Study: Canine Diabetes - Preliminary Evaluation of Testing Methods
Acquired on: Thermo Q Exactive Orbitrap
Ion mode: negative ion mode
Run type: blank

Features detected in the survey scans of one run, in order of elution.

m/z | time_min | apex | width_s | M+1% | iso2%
146.0095 | 3.95 | 2.5e4 | 3 | - | -
258.9151 | 3.95 | 3.2e4 | 4 | - | -
227.9004 | 3.98 | 2.6e4 | 4 | - | -
117.0193 | 3.98 | 3.6e4 | 4 | - | -
89.0750 | 3.99 | 1.4e5 | 1 | - | -
88.8992 | 3.99 | 1.3e5 | 2 | - | -
89.0767 | 3.99 | 7.5e4 | 1 | - | -
92.0066 | 4.00 | 1.6e5 | 13 | - | -
231.9315 | 4.01 | 3.1e4 | 11 | - | -
118.9922 | 4.02 | 2.8e4 | 11 | - | -
99.0084 | 4.05 | 2.7e4 | 3 | - | -
88.9015 | 4.05 | 9.5e4 | 1 | - | -
89.0765 | 4.07 | 1.3e5 | 1 | - | -
88.9008 | 4.07 | 1.3e5 | 1 | - | -
112.0039 | 4.07 | 3.0e4 | 5 | - | -
252.9836 | 4.08 | 2.7e4 | 2 | - | -
320.8861 | 4.09 | 3.2e4 | 3 | - | -
334.8773 | 4.09 | 2.4e4 | 2 | - | -
99.0084 | 4.09 | 2.5e4 | 2 | - | -
260.8974 | 4.12 | 2.8e4 | 4 | - | -
91.0260 | 4.14 | 2.6e4 | 33 | - | -
89.0751 | 4.14 | 1.1e5 | 2 | - | -
88.8991 | 4.14 | 1.0e5 | 3 | - | -
358.9481 | 4.15 | 2.8e4 | 1 | - | -
89.0763 | 4.15 | 8.3e4 | 3 | - | -
88.9010 | 4.15 | 7.3e4 | 2 | - | -
316.9476 | 4.16 | 3.1e4 | 2 | - | -
352.9308 | 4.16 | 5.1e4 | 184 | - | -
242.9063 | 4.17 | 2.7e4 | 2 | - | -
231.9552 | 4.19 | 3.7e4 | 3 | - | -
258.9150 | 4.21 | 3.0e4 | 1 | - | -
195.8109 | 4.21 | 2.5e4 | 2 | - | -
90.9804 | 4.21 | 2.7e4 | 4 | - | -
102.0196 | 4.22 | 3.3e4 | 6 | - | -
419.9063 | 4.22 | 2.4e4 | 3 | - | -
94.9945 | 4.22 | 2.4e4 | 3 | - | -
226.9277 | 4.24 | 2.8e4 | 4 | - | -
92.0066 | 4.25 | 1.5e5 | 2 | - | -
197.8079 | 4.25 | 3.6e4 | 4 | - | -
229.9633 | 4.25 | 3.5e4 | 2 | - | -
146.0094 | 4.28 | 2.9e4 | 2 | - | -
196.9410 | 4.29 | 2.7e4 | 7 | - | -
89.0749 | 4.30 | 1.6e5 | 4 | - | -
434.8696 | 4.30 | 2.4e4 | 2 | - | -
446.8997 | 4.31 | 2.6e4 | 4 | - | -
88.8991 | 4.32 | 1.6e5 | 3 | - | -
89.0766 | 4.32 | 1.1e5 | 2 | - | -
88.9014 | 4.32 | 1.0e5 | 4 | - | -
118.9922 | 4.36 | 3.0e4 | 17 | - | -
270.9941 | 4.36 | 2.7e4 | 5 | - | -
197.9401 | 4.36 | 2.4e4 | 2 | - | -
127.9990 | 4.37 | 2.4e4 | 1 | - | -
231.9315 | 4.38 | 3.3e4 | 9 | - | -
88.8992 | 4.39 | 1.1e5 | 3 | - | -
117.0191 | 4.39 | 3.9e4 | 1 | - | -
89.0768 | 4.39 | 6.9e4 | 3 | - | -
299.9173 | 4.40 | 3.0e4 | 6 | - | -
99.0084 | 4.40 | 2.5e4 | 3 | - | -
100.9879 | 4.41 | 1.6e5 | 10 | - | -
89.0749 | 4.41 | 1.3e5 | 3 | - | -
146.0095 | 4.41 | 2.5e4 | 2 | - | -
219.9493 | 4.44 | 3.3e4 | 19 | - | -
144.9916 | 4.44 | 2.4e4 | 1 | - | -
330.9233 | 4.44 | 5.3e4 | 144 | - | -
204.9569 | 4.45 | 2.6e4 | 3 | - | -
180.8810 | 4.46 | 2.6e4 | 1 | - | -
244.9284 | 4.46 | 3.5e4 | 4 | - | -
256.9551 | 4.47 | 6.9e4 | 277 | - | -
270.9168 | 4.47 | 2.5e4 | 1 | - | -
258.9151 | 4.48 | 3.2e4 | 5 | - | -
434.8700 | 4.48 | 2.5e4 | 2 | - | -
176.9359 | 4.48 | 8.9e4 | 340 | - | -
92.0066 | 4.50 | 1.6e5 | 7 | - | -
89.0753 | 4.50 | 1.0e5 | 5 | - | -
524.8630 | 4.50 | 3.0e4 | 4 | - | -
242.9062 | 4.54 | 2.7e4 | 2 | - | -
114.9896 | 4.55 | 3.0e4 | 2 | - | -
252.9068 | 4.56 | 3.5e4 | 14 | - | -
312.8952 | 4.56 | 4.6e4 | 87 | - | -
88.9007 | 4.57 | 6.4e4 | 6 | - | -
419.9063 | 4.57 | 2.6e4 | 2 | - | -
307.9289 | 4.58 | 9.8e4 | 316 | - | -
162.9884 | 4.59 | 4.3e4 | 13 | - | -
226.9275 | 4.59 | 3.3e4 | 2 | - | -
227.9005 | 4.59 | 3.0e4 | 3 | - | -
197.8080 | 4.60 | 2.8e4 | 6 | - | -
179.9868 | 4.61 | 2.4e4 | 4 | - | -
100.9879 | 4.62 | 1.5e5 | 15 | - | -
230.9558 | 4.62 | 2.8e4 | 3 | - | -
99.0084 | 4.62 | 2.7e4 | 4 | - | -
148.9546 | 4.63 | 1.1e5 | 303 | - | -
244.9283 | 4.63 | 3.2e4 | 6 | - | -
226.9277 | 4.63 | 2.7e4 | 3 | - | -
89.0762 | 4.64 | 9.0e4 | 2 | - | -
308.9303 | 4.64 | 3.9e4 | 5 | - | -
117.0192 | 4.64 | 3.7e4 | 6 | - | -
112.0039 | 4.66 | 3.4e4 | 2 | - | -
146.0095 | 4.66 | 2.6e4 | 4 | - | -
131.0349 | 4.67 | 3.1e4 | 2 | - | -
170.8333 | 4.67 | 2.4e4 | 2 | - | -
258.9153 | 4.68 | 3.0e4 | 7 | - | -
89.0752 | 4.68 | 1.6e5 | 2 | - | -
228.9409 | 4.68 | 3.5e4 | 2 | - | -
88.9015 | 4.69 | 8.2e4 | 2 | - | -
88.8990 | 4.69 | 1.5e5 | 2 | - | -
260.8974 | 4.71 | 2.7e4 | 2 | - | -
100.9879 | 4.72 | 1.6e5 | 4 | - | -
89.0752 | 4.72 | 1.2e5 | 2 | - | -
128.0353 | 4.75 | 3.0e4 | 2 | - | -
150.9828 | 4.75 | 3.4e4 | 5 | - | -
117.0193 | 4.76 | 3.2e4 | 3 | - | -
252.9837 | 4.76 | 2.9e4 | 4 | - | -
266.9451 | 4.76 | 2.8e4 | 2 | - | -
197.9400 | 4.76 | 2.7e4 | 3 | - | -
136.9098 | 4.77 | 2.8e4 | 3 | - | -
118.9922 | 4.78 | 2.9e4 | 6 | - | -
270.9942 | 4.78 | 2.5e4 | 2 | - | -
102.0195 | 4.79 | 2.7e4 | 2 | - | -
188.9330 | 4.79 | 2.6e4 | 3 | - | -
93.0076 | 4.79 | 9.0e4 | 343 | - | -
91.0260 | 4.80 | 2.6e4 | 23 | - | -
88.9011 | 4.80 | 7.3e4 | 3 | - | -
256.9008 | 4.81 | 3.7e4 | 2 | - | -
144.9917 | 4.81 | 2.7e4 | 2 | - | -
118.9921 | 4.82 | 2.7e4 | 3 | - | -
320.8860 | 4.86 | 2.4e4 | 1 | - | -
144.9449 | 4.86 | 4.1e4 | 25 | - | -
102.9487 | 4.86 | 3.3e4 | 14 | - | -
89.0750 | 4.87 | 1.0e5 | 2 | - | -
313.9459 | 4.88 | 3.1e4 | 3 | - | -
352.9065 | 4.88 | 2.5e4 | 2 | - | -
290.9482 | 4.88 | 5.4e4 | 248 | - | -
88.8992 | 4.88 | 1.1e5 | 2 | - | -
89.0767 | 4.89 | 6.1e4 | 4 | - | -
226.9277 | 4.89 | 2.6e4 | 2 | - | -
100.9879 | 4.91 | 1.5e5 | 20 | - | -
242.9064 | 4.92 | 3.8e4 | 1 | - | -
112.0039 | 4.93 | 3.1e4 | 5 | - | -
419.9061 | 4.93 | 2.9e4 | 1 | - | -
258.9150 | 4.95 | 3.5e4 | 3 | - | -
89.0749 | 4.95 | 9.6e4 | 3 | - | -
230.9557 | 4.95 | 3.1e4 | 2 | - | -
88.8992 | 4.96 | 1.1e5 | 2 | - | -
89.0768 | 4.97 | 4.9e4 | 4 | - | -
90.9803 | 4.97 | 2.5e4 | 4 | - | -
446.8991 | 4.98 | 2.9e4 | 1 | - | -
118.9922 | 4.98 | 2.7e4 | 10 | - | -
197.8080 | 4.99 | 3.0e4 | 2 | - | -
302.8983 | 5.00 | 4.9e4 | 34 | - | -
334.8774 | 5.03 | 2.6e4 | 2 | - | -
263.9392 | 5.04 | 3.9e4 | 23 | - | -
260.8974 | 5.04 | 3.3e4 | 3 | - | -
244.9285 | 5.05 | 2.8e4 | 4 | - | -
530.8798 | 5.08 | 4.8e4 | 117 | - | -
89.0767 | 5.08 | 1.5e5 | 1 | - | -
88.9012 | 5.08 | 1.5e5 | 2 | - | -
227.9005 | 5.09 | 2.9e4 | 3 | - | -
229.9160 | 5.09 | 2.5e4 | 5 | - | -
100.9879 | 5.10 | 1.4e5 | 1 | - | -
120.0019 | 5.10 | 3.9e4 | 27 | - | -
89.0750 | 5.11 | 1.1e5 | 2 | - | -
88.8991 | 5.11 | 1.1e5 | 1 | - | -
92.9277 | 5.12 | 2.8e4 | 4 | - | -
78.9585 | 5.12 | 2.8e4 | 4 | - | -
99.0085 | 5.12 | 2.5e4 | 2 | - | -
128.0353 | 5.13 | 2.8e4 | 2 | - | -
197.8080 | 5.13 | 2.5e4 | 2 | - | -
144.9917 | 5.14 | 2.4e4 | 2 | - | -
255.8221 | 5.15 | 3.2e4 | 22 | - | -
118.9922 | 5.15 | 2.5e4 | 6 | - | -
419.9063 | 5.17 | 2.8e4 | 3 | - | -
328.9075 | 5.18 | 4.6e4 | 38 | - | -
196.9408 | 5.18 | 2.7e4 | 2 | - | -
89.0751 | 5.18 | 1.5e5 | 1 | - | -
242.9064 | 5.19 | 3.1e4 | 4 | - | -
230.9757 | 5.19 | 4.2e4 | 18 | - | -
310.9176 | 5.21 | 2.5e4 | 4 | - | -
100.9879 | 5.21 | 1.6e5 | 17 | - | -
257.8192 | 5.22 | 3.1e4 | 5 | - | -
88.9006 | 5.22 | 1.3e5 | 3 | - | -
117.0190 | 5.24 | 3.7e4 | 4 | - | -
89.0766 | 5.24 | 7.9e4 | 3 | - | -
90.9804 | 5.24 | 2.6e4 | 14 | - | -
197.8079 | 5.25 | 2.7e4 | 2 | - | -
82.9713 | 5.26 | 6.7e4 | 51 | - | -
260.9694 | 5.26 | 2.7e4 | 1 | - | -
318.8705 | 5.27 | 2.4e4 | 1 | - | -
88.8991 | 5.28 | 1.4e5 | 4 | - | -
88.9015 | 5.30 | 9.2e4 | 2 | - | -
144.9777 | 5.30 | 4.8e4 | 33 | - | -
262.8922 | 5.30 | 2.6e4 | 1 | - | -
320.8859 | 5.31 | 2.6e4 | 1 | - | -
89.0767 | 5.31 | 6.5e4 | 5 | - | -
299.9176 | 5.32 | 2.9e4 | 2 | - | -
99.0084 | 5.33 | 2.7e4 | 2 | - | -
230.9556 | 5.34 | 2.6e4 | 6 | - | -
117.0193 | 5.36 | 3.6e4 | 4 | - | -
227.9004 | 5.37 | 2.5e4 | 3 | - | -
221.9406 | 5.38 | 9.3e4 | 304 | - | -
270.9943 | 5.38 | 2.8e4 | 7 | - | -
